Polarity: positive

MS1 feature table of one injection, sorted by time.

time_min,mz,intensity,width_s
16.04,494.479,1.6e1,4
16.05,718.714,1.3e1,4
16.05,707.706,1.2e1,4
16.05,113.966,1.0e1,6
16.06,579.564,2.4e1,3
16.06,617.578,1.2e1,4
16.06,584.615,9.7e0,3
16.07,624.641,3.5e1,7
16.07,595.591,2.4e1,10
16.07,570.596,1.9e1,3
16.07,661.637,1.6e1,8
16.07,703.679,1.2e1,3
16.07,517.464,9.1e0,4
16.08,582.595,4.3e1,10
16.08,562.521,3.6e1,4
16.08,662.652,2.6e1,10
16.08,542.572,2.1e1,6
16.08,686.666,2.0e1,4
16.08,700.668,1.5e1,9
16.08,407.338,1.1e1,6
16.08,124.083,1.0e1,15
16.08,545.480,1.0e1,5
16.08,101.966,7.1e0,7
16.08,632.620,3.6e1,4
16.08,548.514,3.0e1,4
16.08,157.083,1.3e1,6
16.08,115.971,1.2e1,6
16.08,725.680,5.1e0,5
16.09,145.957,2.2e1,4
16.09,570.481,1.6e1,4
16.09,171.152,1.2e1,6
16.09,813.178,8.9e0,5
16.10,618.596,3.9e1,7
16.10,622.633,3.9e1,5
16.10,648.644,3.2e1,9
16.10,672.629,2.0e1,4
16.10,100.011,1.7e1,9
16.11,620.614,4.0e1,6
16.11,186.985,3.2e1,5
16.11,632.598,2.8e1,4
16.11,565.547,2.5e1,5
16.11,649.639,1.8e1,5
16.11,657.622,1.3e1,4
16.11,643.590,1.1e1,4
16.12,596.611,4.4e1,10
16.12,634.625,3.6e1,8
16.12,182.193,2.3e1,7
16.12,103.957,2.3e1,18
16.12,494.817,1.5e1,4
16.12,692.684,1.3e1,5
16.12,457.327,6.1e0,5
16.13,588.544,3.9e1,8
16.13,110.016,1.7e1,6
16.13,572.518,1.6e1,4
16.13,217.103,1.5e1,5
16.13,102.096,1.0e1,4
16.14,636.634,3.1e1,11
16.14,512.514,2.6e1,11
16.14,581.593,2.3e1,4
16.14,547.466,1.0e1,4
16.14,574.524,2.0e1,2
16.14,666.668,1.9e1,4
16.14,715.209,1.4e1,7
16.15,182.962,3.6e1,4
16.15,538.537,3.4e1,22
16.15,526.530,2.8e1,2
16.15,664.676,2.3e1,3
16.15,589.544,2.1e1,10
16.15,619.587,1.8e1,5
16.16,616.570,3.7e1,6
16.16,610.612,3.3e1,5
16.16,674.664,2.5e1,8
16.16,183.961,9.1e0,5
16.17,556.583,1.8e1,5
16.17,170.098,1.4e1,5
16.17,645.612,1.4e1,9
16.17,533.477,1.3e1,6
16.17,365.121,1.0e1,3
16.18,250.178,2.0e1,4
16.18,647.623,1.8e1,4
16.18,601.522,1.7e1,7
16.18,492.437,1.0e1,3
16.19,524.516,2.9e1,12
16.19,577.550,2.6e1,2
16.19,520.481,2.0e1,5
16.19,652.670,1.9e1,5
16.19,549.521,1.8e1,9
16.19,591.572,2.8e1,6
16.19,508.482,2.3e1,9
16.19,603.563,2.0e1,3
16.19,101.506,1.3e1,10
16.19,112.092,8.1e0,4
16.20,596.597,3.0e1,5
16.20,102.129,2.9e1,31
16.20,652.685,2.5e1,5
16.20,629.563,1.5e1,4
16.20,149.930,1.1e1,5
16.20,704.700,9.1e0,5
16.21,182.970,3.6e1,9
16.21,553.540,2.3e1,4
16.21,581.576,2.2e1,4
16.21,259.147,9.1e0,4
16.21,687.675,8.1e0,8
16.21,113.963,7.1e0,2
16.21,109.521,5.1e0,4
16.22,550.540,3.3e1,6
16.22,616.582,2.5e1,5
16.22,124.089,1.0e1,4
16.23,548.508,2.6e1,5
16.23,561.512,1.6e1,7
16.23,555.577,1.5e1,5
16.23,102.071,1.1e1,3
16.24,568.593,3.7e1,4
16.24,273.170,3.4e1,10
16.24,648.635,3.4e1,9
16.24,141.987,3.0e1,10
16.24,572.518,1.5e1,5
16.24,142.991,1.5e1,3
16.24,560.499,1.4e1,5
16.24,105.957,1.2e1,9
16.24,576.548,4.0e1,17
16.24,223.999,3.1e1,3
16.24,589.526,2.1e1,6
16.24,505.452,1.0e1,5
16.24,384.341,8.1e0,3
16.25,562.535,2.4e1,4
16.25,651.650,2.0e1,4
16.25,617.574,1.6e1,12
16.25,110.019,1.4e1,4
16.26,633.150,3.6e1,4
16.26,524.522,2.9e1,4
16.26,526.527,2.4e1,7
16.26,635.148,1.7e1,2
16.26,715.194,1.6e1,5
16.26,575.412,1.5e1,3
16.26,365.105,1.0e1,5
16.27,550.525,3.4e1,7
16.27,579.565,3.2e1,3
16.27,587.532,1.4e1,9
16.28,182.192,2.5e1,7
16.28,630.592,2.4e1,3
16.28,355.287,1.5e1,7
16.28,453.794,1.4e1,6
16.28,542.551,1.3e1,4
16.28,142.098,1.0e1,7
16.29,590.567,4.1e1,9
16.29,562.535,2.4e1,4
16.29,540.546,2.4e1,8
16.29,558.502,1.1e1,5
16.29,559.502,9.1e0,5
16.29,571.593,7.1e0,3
16.29,721.587,7.1e0,5
16.30,186.982,2.5e1,9
16.30,170.095,1.8e1,9
16.30,634.623,3.5e1,5
16.31,143.959,3.6e1,9
16.31,618.601,3.2e1,8
16.31,602.564,2.8e1,6
16.31,520.487,2.2e1,3
16.31,630.605,2.1e1,4
16.31,609.615,2.1e1,6
16.31,525.509,1.3e1,4
16.31,463.404,9.1e0,5
16.32,103.956,2.7e1,7
16.32,215.128,1.7e1,11
16.32,672.640,1.5e1,5
16.33,539.532,1.4e1,3
16.33,484.471,1.0e1,6
16.34,391.290,1.3e1,6
16.34,229.139,1.2e1,7
16.34,113.961,9.1e0,3
16.35,620.610,4.0e1,5
16.35,146.982,3.7e1,6
16.35,581.594,1.9e1,5
16.35,688.663,1.7e1,5
16.35,702.670,1.5e1,7
16.35,600.535,1.5e1,4
16.35,680.724,1.3e1,5
16.35,716.705,1.2e1,12
16.35,691.659,1.1e1,4
16.35,568.571,3.4e1,4
16.35,141.957,3.3e1,5
16.35,553.544,2.3e1,6
16.35,140.995,2.2e1,5
16.35,492.452,1.4e1,6
16.35,112.088,1.4e1,6
16.35,441.305,1.0e1,3
16.36,406.331,3.0e1,15
16.36,567.559,2.4e1,10
16.36,651.645,1.8e1,5
16.37,243.888,2.5e1,6
16.37,563.536,1.8e1,3
16.37,558.505,1.6e1,8
16.37,494.477,1.1e1,5
16.37,509.483,1.0e1,3
16.37,331.211,8.1e0,4
16.38,578.557,3.7e1,4
16.38,102.127,3.3e1,9
16.38,622.635,2.5e1,7
16.38,136.024,2.0e1,8
16.38,506.455,1.0e1,4
16.38,631.608,9.9e0,4
16.38,585.484,9.1e0,5
16.39,622.621,3.1e1,8
16.39,670.636,1.7e1,4
16.39,668.613,9.1e0,6
16.39,703.687,8.1e0,4
16.40,596.616,2.7e1,7
16.40,336.327,2.5e1,5
16.40,624.643,1.9e1,5
16.40,560.507,1.8e1,4
16.40,105.953,1.1e1,7
16.41,100.510,3.4e1,10
16.41,648.634,2.5e1,4
16.41,616.572,2.4e1,8
16.41,494.795,1.1e1,7
16.41,241.884,9.1e0,6
16.41,182.963,2.6e1,5
16.41,217.109,1.9e1,5
16.41,598.602,1.4e1,5
16.42,632.608,3.6e1,8
16.42,406.321,2.1e1,4
16.42,545.477,1.5e1,4
16.42,633.627,1.4e1,4
16.42,112.084,9.7e0,7
16.43,184.987,4.1e1,4
16.43,621.616,2.4e1,7
16.43,565.545,1.9e1,5
16.43,111.521,1.8e1,7
16.43,601.531,1.5e1,4
16.43,928.253,1.3e1,6
16.43,157.083,1.2e1,5
16.43,310.321,8.1e0,5
16.43,738.689,7.1e0,4
16.44,650.668,3.5e1,4
16.44,171.146,1.6e1,13
16.44,615.557,1.3e1,5
16.45,582.595,3.5e1,6
16.45,636.634,3.1e1,5
16.45,331.218,9.1e0,4
16.46,496.466,1.5e1,3
16.46,223.995,1.2e1,4
16.46,638.209,2.3e1,4
16.46,443.332,2.1e1,4
16.46,413.261,2.0e1,6
16.46,559.486,1.3e1,5
16.47,602.556,2.2e1,5
16.47,670.621,2.0e1,6
16.47,567.569,1.6e1,6
16.47,640.546,1.1e1,5
16.47,498.486,1.1e1,4
16.48,100.507,2.5e1,6
16.48,644.619,1.8e1,4
16.49,581.584,2.3e1,5
16.49,626.197,2.3e1,8
16.49,508.482,1.7e1,4
16.49,584.593,1.5e1,5
16.49,170.095,1.4e1,4
16.50,576.530,3.3e1,5
16.50,568.581,3.2e1,9
16.50,604.576,3.1e1,9
16.50,590.567,3.1e1,4
16.50,147.934,1.0e1,5
16.50,157.082,9.1e0,4
16.51,338.345,4.2e1,7
16.51,184.985,3.0e1,8
16.51,549.512,2.5e1,3
16.51,588.545,2.3e1,14
16.51,129.992,1.4e1,7
16.52,593.590,2.1e1,3
16.52,638.228,1.9e1,5
16.52,654.614,1.6e1,4
16.52,600.534,1.5e1,4
16.52,555.570,1.1e1,6
16.52,566.558,3.7e1,11
16.52,406.325,2.4e1,6
16.52,579.563,2.4e1,5
16.52,103.955,2.3e1,4
16.52,536.510,2.1e1,4
16.52,672.643,1.7e1,5
16.52,674.652,1.2e1,4
16.52,507.458,1.1e1,3
16.52,257.138,8.2e0,5
16.53,141.959,2.4e1,3
16.53,182.971,1.9e1,3
16.53,679.667,1.1e1,7
16.53,615.133,1.0e1,3
16.53,250.179,9.2e0,5
16.54,604.569,3.0e1,4
16.54,630.588,1.7e1,2
16.54,243.882,1.4e1,3
16.55,624.197,3.4e1,9
16.55,103.958,3.2e1,13
16.55,596.597,2.6e1,5
16.55,627.544,1.2e1,3
16.56,182.189,2.5e1,5
16.56,553.542,2.3e1,4
16.56,494.476,1.0e1,3
16.56,149.933,9.1e0,7
16.56,497.487,8.1e0,6
16.56,683.605,7.1e0,4
16.57,217.112,2.8e1,4
16.57,548.502,1.6e1,4
16.57,140.998,1.5e1,3
16.57,699.595,1.0e1,6
16.57,146.981,4.0e1,6
16.57,580.573,3.9e1,4
16.57,611.195,3.3e1,4
16.57,590.563,2.9e1,3
16.57,602.562,2.0e1,5
16.57,170.097,1.2e1,4
16.58,576.543,3.4e1,7
16.58,593.578,2.3e1,5
16.58,534.496,1.9e1,6
16.58,533.480,1.1e1,6
16.59,102.082,1.9e1,4
16.59,588.526,1.8e1,3
16.59,536.522,1.8e1,4
16.60,559.483,2.0e1,5
16.60,158.963,1.1e1,3
16.62,633.617,1.6e1,5
16.62,498.503,1.3e1,9
16.62,494.805,1.0e1,4
16.63,580.585,3.5e1,7
16.63,608.602,3.1e1,5
16.63,484.450,1.3e1,3
16.63,526.422,1.1e1,6
16.63,173.077,1.1e1,6
16.63,584.615,1.0e1,4
16.63,188.972,7.1e0,4
16.63,102.128,3.9e1,24
16.63,552.545,2.5e1,5
16.63,644.613,2.1e1,4
16.63,616.588,2.0e1,4
16.63,157.086,9.1e0,5
16.63,111.521,6.1e0,3
16.65,566.561,4.0e1,7
16.66,273.171,3.3e1,8
16.66,587.504,1.5e1,3
16.67,564.546,3.0e1,3
16.67,550.529,2.4e1,4
16.67,184.987,2.0e1,5
16.67,715.196,9.1e0,5
16.67,928.247,8.1e0,5
16.68,581.596,1.6e1,5
16.68,652.682,1.4e1,9
16.68,783.560,2.9e1,5
16.68,510.502,1.7e1,4
16.68,746.768,6.1e0,5
16.69,608.613,3.2e1,3
16.69,690.661,1.5e1,4
16.70,146.985,3.8e1,4
16.70,618.599,2.6e1,10
16.70,604.573,2.5e1,9
16.70,596.619,2.2e1,6
16.70,603.559,1.7e1,8
16.70,143.957,1.5e1,3
16.70,129.989,1.3e1,8
16.70,663.651,1.3e1,5
16.70,629.562,1.2e1,5
16.71,606.595,4.2e1,8
16.71,112.090,1.8e1,7
16.71,660.624,1.7e1,4
16.71,555.565,1.2e1,6
16.72,548.516,2.5e1,8
16.72,574.532,1.9e1,10
16.73,399.303,2.1e1,4
16.73,526.538,2.0e1,4
16.73,506.458,1.0e1,4
16.73,425.201,8.1e0,7
16.74,648.649,2.2e1,5
16.74,638.645,2.2e1,7
16.74,589.522,2.1e1,6
16.74,645.601,1.9e1,2
16.74,141.961,1.5e1,5
16.74,170.096,1.5e1,3
16.74,651.585,7.1e0,3
16.74,592.572,3.4e1,7
16.74,650.649,2.8e1,8
16.74,602.552,2.6e1,3
16.74,563.528,2.4e1,6
16.74,265.966,1.4e1,12
16.74,535.512,1.4e1,6
16.74,102.071,9.1e0,6
16.75,406.329,2.5e1,4
16.75,568.586,2.4e1,11
16.75,510.507,1.8e1,7
16.75,112.015,1.7e1,7
16.75,359.234,1.5e1,11
16.76,553.542,2.1e1,6
16.76,250.185,1.5e1,5
16.76,124.089,1.1e1,8
16.77,783.583,9.2e0,4
16.77,610.517,7.1e0,6
16.78,644.602,1.6e1,10
16.78,575.540,1.6e1,4
16.78,551.515,1.4e1,4
16.78,228.193,6.1e0,6
16.79,143.963,7.1e0,4
16.79,443.328,2.2e1,5
